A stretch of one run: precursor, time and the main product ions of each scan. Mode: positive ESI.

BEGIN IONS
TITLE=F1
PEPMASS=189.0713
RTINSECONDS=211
115.0107 265
118.0240 230
120.0399 227
121.0341 421
144.0437 236
145.0407 382
146.0237 252
146.0487 481
147.0309 433
148.0397 279
159.0561 403
160.0415 475
162.0555 348
189.0732 999
END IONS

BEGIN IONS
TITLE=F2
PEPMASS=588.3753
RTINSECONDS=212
70.0128 156
120.0389 143
183.1181 164
195.0575 157
211.1172 248
213.1331 176
217.1067 672
218.1101 167
226.0946 160
229.1298 475
245.1055 999
358.1994 431
585.2633 302
586.2644 313
END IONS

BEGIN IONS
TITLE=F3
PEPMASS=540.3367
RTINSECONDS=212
86.0479 999
87.0520 59
155.0455 51
183.0459 92
195.0588 125
199.1512 88
227.1506 48
245.1626 212
246.1640 52
268.1440 123
296.1417 265
381.2382 101
409.2339 79
538.2241 85
END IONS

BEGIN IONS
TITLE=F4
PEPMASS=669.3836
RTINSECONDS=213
86.0480 733
120.0408 158
245.1621 492
284.1059 227
312.1031 752
313.1049 156
397.1976 999
398.2013 186
425.1940 879
538.2819 257
666.2715 171
666.3198 155
667.2823 228
667.3232 214
END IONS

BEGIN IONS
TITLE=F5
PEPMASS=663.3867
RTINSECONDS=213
70.0116 51
86.0487 65
114.0853 48
120.0395 55
166.0898 109
183.1200 52
194.0891 107
228.1456 57
313.1729 61
408.2194 61
660.3121 51
661.2986 70
661.3485 61
663.3880 999
END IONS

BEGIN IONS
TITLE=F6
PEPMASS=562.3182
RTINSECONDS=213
86.0475 76
110.0273 127
195.0576 177
207.0851 136
226.0971 80
227.0890 115
245.0919 153
336.1377 267
403.2196 66
449.2297 605
450.2326 180
559.2440 90
560.2173 201
562.3201 999
END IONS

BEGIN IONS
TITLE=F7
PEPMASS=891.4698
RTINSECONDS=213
86.0484 115
120.0401 166
199.0802 123
227.0775 385
372.1808 196
390.1556 155
407.1824 400
408.1675 999
409.1719 229
485.2702 119
888.4198 108
889.4558 90
889.5447 277
891.4584 94
END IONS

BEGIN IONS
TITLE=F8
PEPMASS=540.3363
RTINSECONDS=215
86.0480 999
140.1053 87
155.0459 86
195.0592 182
199.1522 138
207.0860 250
226.0925 140
227.1526 92
245.1628 350
268.1448 133
296.1424 256
381.2384 180
409.2374 113
538.2407 100
END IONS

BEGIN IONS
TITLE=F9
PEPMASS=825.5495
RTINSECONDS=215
183.1195 473
211.1184 863
310.1956 779
393.2395 652
411.2502 821
492.3109 544
510.3229 552
581.3654 916
582.3658 258
694.4489 417
822.3146 228
822.4056 283
823.3954 299
825.5504 999
END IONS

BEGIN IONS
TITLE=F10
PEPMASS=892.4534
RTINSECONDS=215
86.0484 105
120.0394 140
199.0791 102
227.0775 334
372.1793 173
390.1544 69
407.1825 122
408.1667 999
409.1698 207
457.2782 74
485.2721 120
562.3184 77
889.5450 300
890.5490 186
END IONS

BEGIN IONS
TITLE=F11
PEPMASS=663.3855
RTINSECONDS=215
86.0478 389
199.1525 108
215.1129 169
310.1967 165
329.1584 124
338.1930 762
339.1982 148
423.2867 460
451.2839 999
452.2880 246
550.3605 267
660.2781 116
661.3321 110
663.3904 627
END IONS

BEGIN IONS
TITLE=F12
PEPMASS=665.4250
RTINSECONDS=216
86.0479 926
116.0285 187
185.1349 125
199.1518 123
215.1120 245
310.1963 259
338.1936 999
339.1956 208
423.2882 589
424.2924 152
451.2852 942
452.2885 259
550.3582 205
663.3899 147
END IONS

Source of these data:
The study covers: Paenibacillus peoriae KCTC 3763, Pseudomonas fluorescens
Acquired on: impact HD
Preparation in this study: Extraction with 50% methanol-water; UPLC with Kinetex 1.7 um C18 column (50x2.1 mm); Bruker Maxis Impact Q-TOF, ESI positive mode, MS/MS.
Time: day 7
Material: ground coffee culture extract
Extract: 50% methanol in water
Data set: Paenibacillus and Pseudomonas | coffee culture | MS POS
